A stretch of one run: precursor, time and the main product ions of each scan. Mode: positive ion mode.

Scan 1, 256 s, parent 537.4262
59.0625 20 | 195.0355 8 | 281.0439 1 | 281.0711 2 | 337.2168 2 | 537.4255 100

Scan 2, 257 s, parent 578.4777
100.1103 6 | 293.2476 5 | 419.3520 7 | 477.3991 5 | 479.3719 36 | 525.4698 11 | 543.4799 29 | 561.4847 100 | 561.5269 6

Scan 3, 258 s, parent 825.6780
175.1339 9 | 233.1754 6 | 541.3946 100 | 808.6522 35 | 825.6738 73

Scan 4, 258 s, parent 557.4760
59.0618 19 | 100.1163 8 | 116.9706 14 | 119.0846 9 | 177.1112 23 | 195.0311 53 | 195.0499 21 | 195.1750 24 | 217.0127 25 | 300.0863 7 | 358.0819 32 | 363.2452 57 | 372.2262 86 | 374.1077 33 | 400.7455 8 | 419.4428 69 | 437.3013 62 | 465.4380 37 | 539.4538 30 | 540.4229 20 | 557.4824 100

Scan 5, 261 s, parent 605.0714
195.0399 6 | 217.0173 100 | 411.0473 85 | 544.9263 5 | 545.2934 6 | 588.2974 4 | 605.0654 4

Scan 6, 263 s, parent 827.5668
100.1124 47 | 117.0945 9 | 176.1395 9 | 184.0731 39 | 185.0751 5 | 185.0868 4 | 233.1771 21 | 244.9493 8 | 293.2284 7 | 304.0251 17 | 304.0556 5 | 349.2654 26 | 405.2850 6 | 429.3668 8 | 541.3873 29 | 541.4249 19 | 542.3939 47 | 542.4236 19 | 543.4032 49 | 610.4199 5 | 633.4098 16 | 664.3550 8 | 678.3899 16 | 708.4073 21 | 765.4142 8 | 767.4188 47 | 767.4677 100 | 767.5005 11 | 767.5475 8 | 783.4197 11 | 783.4609 8 | 809.5662 40 | 809.6024 28 | 810.5234 11 | 810.6331 21 | 810.6633 39

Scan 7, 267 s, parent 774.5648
184.0731 26 | 756.5466 78 | 774.5549 100

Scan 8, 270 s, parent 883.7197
175.1323 7 | 233.1753 7 | 599.4358 100 | 866.6921 35 | 883.7143 82

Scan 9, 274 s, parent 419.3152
57.0714 6 | 71.0873 15 | 71.0993 3 | 85.1001 6 | 85.1062 3 | 127.1492 17 | 149.0223 71 | 167.0272 3 | 205.1702 3 | 275.1580 10 | 293.1774 13 | 298.9592 4 | 314.9886 21 | 359.0575 4 | 360.3216 47 | 384.3051 3 | 384.3288 12 | 402.3322 3 | 419.3125 100

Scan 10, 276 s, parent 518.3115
180.9814 18 | 313.2773 5 | 360.3256 100 | 442.2821 6 | 458.2797 12 | 474.2203 6 | 483.3751 10 | 518.3128 100

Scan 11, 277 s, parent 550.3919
165.0899 100 | 429.3718 35 | 550.3958 77

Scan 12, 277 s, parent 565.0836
116.9674 5 | 195.0363 29 | 310.9996 6 | 329.0063 15 | 353.0449 6 | 371.0553 100 | 565.0842 17

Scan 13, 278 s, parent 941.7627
175.1332 7 | 233.1730 5 | 657.4776 98 | 924.7319 29 | 941.7557 100

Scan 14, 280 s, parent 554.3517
207.0351 10 | 217.0169 100 | 223.0681 7 | 266.9985 10 | 281.0496 14 | 355.0693 31 | 360.3240 7 | 371.0874 14 | 371.1049 31 | 491.9856 5 | 494.2641 5 | 495.2001 17 | 537.1293 4 | 537.3615 8 | 554.3442 41

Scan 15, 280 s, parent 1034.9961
360.3240 100 | 606.3464 10 | 695.5991 4 | 697.6274 20 | 697.6587 17 | 697.6799 16 | 697.8417 4 | 840.5711 7 | 840.5900 11 | 910.8976 7

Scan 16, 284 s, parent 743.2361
59.0625 11 | 123.0917 2 | 184.0711 1 | 417.1595 2 | 448.2906 1 | 618.9024 1 | 621.4181 1 | 624.4271 1 | 683.1320 3 | 683.5062 10 | 684.4433 1 | 699.2499 1 | 699.2928 1 | 726.5091 1 | 741.1620 1 | 743.2406 100

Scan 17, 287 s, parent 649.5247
184.0728 56 | 643.2880 24 | 649.5220 100

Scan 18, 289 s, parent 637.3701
215.1463 4 | 223.0492 5 | 279.1087 7 | 453.1140 6 | 509.1935 28 | 565.2313 10 | 565.2584 19 | 581.2670 6 | 621.3120 100 | 622.3245 8

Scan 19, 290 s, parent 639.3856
223.0526 8 | 224.0557 5 | 271.2064 7 | 272.2096 8 | 279.1154 9 | 280.1185 8 | 335.1782 11 | 336.1815 13 | 453.1234 11 | 454.1268 15 | 509.1855 23 | 510.1888 34 | 565.2488 13 | 566.2506 45 | 621.3117 8 | 622.3122 100 | 623.3641 5 | 623.7349 5 | 623.9488 8 | 624.1436 6 | 624.3293 5

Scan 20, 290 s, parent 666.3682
509.1879 11 | 565.2488 8 | 621.3124 88 | 666.3693 100

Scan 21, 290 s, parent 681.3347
335.1801 6 | 453.1231 5 | 509.1873 25 | 565.2506 24 | 621.3126 100 | 622.3177 4

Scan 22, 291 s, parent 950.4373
330.2693 8 | 335.1765 4 | 509.1922 11 | 565.2527 13 | 565.2697 6 | 621.2831 16 | 621.3150 68 | 621.3621 8 | 638.3228 10 | 638.3434 19 | 644.2855 4 | 719.2744 15 | 950.4446 100

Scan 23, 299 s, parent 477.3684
59.0625 66 | 195.0346 5 | 279.1158 4 | 283.1913 3 | 305.0373 4 | 335.1750 6 | 361.0994 4 | 417.1608 17 | 460.2637 3 | 477.3698 100

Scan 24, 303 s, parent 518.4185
83.0891 4 | 100.1123 100 | 167.0665 7 | 171.1121 5 | 175.1501 7 | 188.0999 5 | 265.2764 16 | 313.2755 4 | 324.2093 7 | 355.2786 5 | 367.3448 5 | 419.3397 15 | 421.3379 21 | 431.3494 49 | 438.3580 8 | 441.3282 5 | 458.0938 5 | 483.3650 15

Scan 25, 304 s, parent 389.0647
116.9681 34 | 134.9775 4 | 195.0360 100 | 371.0566 27 | 389.0621 6

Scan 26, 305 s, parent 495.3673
125.0583 6 | 145.0965 4 | 153.0520 19 | 419.3565 100 | 495.3601 65

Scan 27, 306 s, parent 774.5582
184.0739 16 | 496.3407 1 | 591.4373 1 | 675.5653 1 | 715.4300 6 | 716.5388 1 | 756.5415 2 | 774.5525 100

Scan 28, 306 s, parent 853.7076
117.0909 4 | 175.1329 8 | 233.1729 7 | 291.2192 6 | 541.3910 100 | 836.6827 33 | 853.7114 71

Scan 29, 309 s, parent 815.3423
116.9678 8 | 195.0360 100 | 427.0041 5 | 427.0291 6 | 603.0305 13 | 621.0173 4 | 621.0543 10 | 697.5383 4 | 698.5292 5 | 797.0687 11 | 815.3393 100

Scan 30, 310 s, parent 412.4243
59.0620 41 | 83.0925 5 | 100.1124 25 | 100.1211 5 | 146.8698 4 | 148.8855 7 | 149.0236 10 | 195.0281 8 | 217.0191 80 | 218.0210 73 | 232.9839 100 | 250.9924 13 | 292.0297 37 | 293.0056 59 | 293.0267 16 | 352.0332 7 | 352.0481 43

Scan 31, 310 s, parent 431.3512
116.9673 18 | 134.9767 4 | 165.0914 6 | 167.0686 8 | 195.0362 79 | 237.0832 100 | 431.3523 63

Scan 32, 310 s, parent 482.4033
89.0605 11 | 123.1154 4 | 133.0861 18 | 177.1102 11 | 209.1515 8 | 225.0740 8 | 256.9829 4 | 283.1729 77 | 283.2985 9 | 309.3383 9 | 373.1231 5 | 447.3840 21 | 465.3684 17 | 465.3831 19 | 482.4011 100

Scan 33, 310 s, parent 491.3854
59.0632 100 | 100.1158 16 | 195.0410 18

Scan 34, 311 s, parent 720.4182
100.1131 12 | 184.0737 6 | 474.4624 1 | 492.4742 6 | 514.4409 10 | 514.4752 14 | 616.3916 3 | 617.4029 2 | 617.4187 3 | 617.4450 4 | 621.3118 10 | 638.4285 9 | 638.4604 11 | 654.4574 1 | 697.5321 3 | 718.0842 3 | 720.4171 100

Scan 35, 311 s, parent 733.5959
184.0737 37 | 675.5441 100 | 733.5978 14

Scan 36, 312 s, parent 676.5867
184.0745 100 | 185.0770 27 | 658.5344 6

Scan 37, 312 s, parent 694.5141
184.0734 5 | 280.2622 3 | 474.4675 11 | 492.4771 10 | 579.5334 41 | 610.3893 2 | 654.4416 3 | 664.9683 3 | 664.9955 5 | 692.2734 2 | 694.5195 100

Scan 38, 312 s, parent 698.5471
514.4591 13 | 515.4631 65 | 638.4538 11 | 639.4547 100

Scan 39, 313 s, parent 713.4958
162.9556 3 | 184.0721 6 | 444.2246 4 | 503.2968 2 | 515.4646 3 | 530.4343 3 | 639.4464 1 | 654.4246 23 | 711.2017 1 | 711.2299 3 | 713.4973 100

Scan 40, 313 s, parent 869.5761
184.0733 19 | 675.5442 100 | 869.5739 18

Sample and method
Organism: Homo sapiens
Study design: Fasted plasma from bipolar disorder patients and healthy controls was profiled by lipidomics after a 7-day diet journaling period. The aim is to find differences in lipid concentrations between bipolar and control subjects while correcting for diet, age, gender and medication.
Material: fasted plasma
Clinical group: bipolar disorder (type I)
Method: positive mode QTOF
Title: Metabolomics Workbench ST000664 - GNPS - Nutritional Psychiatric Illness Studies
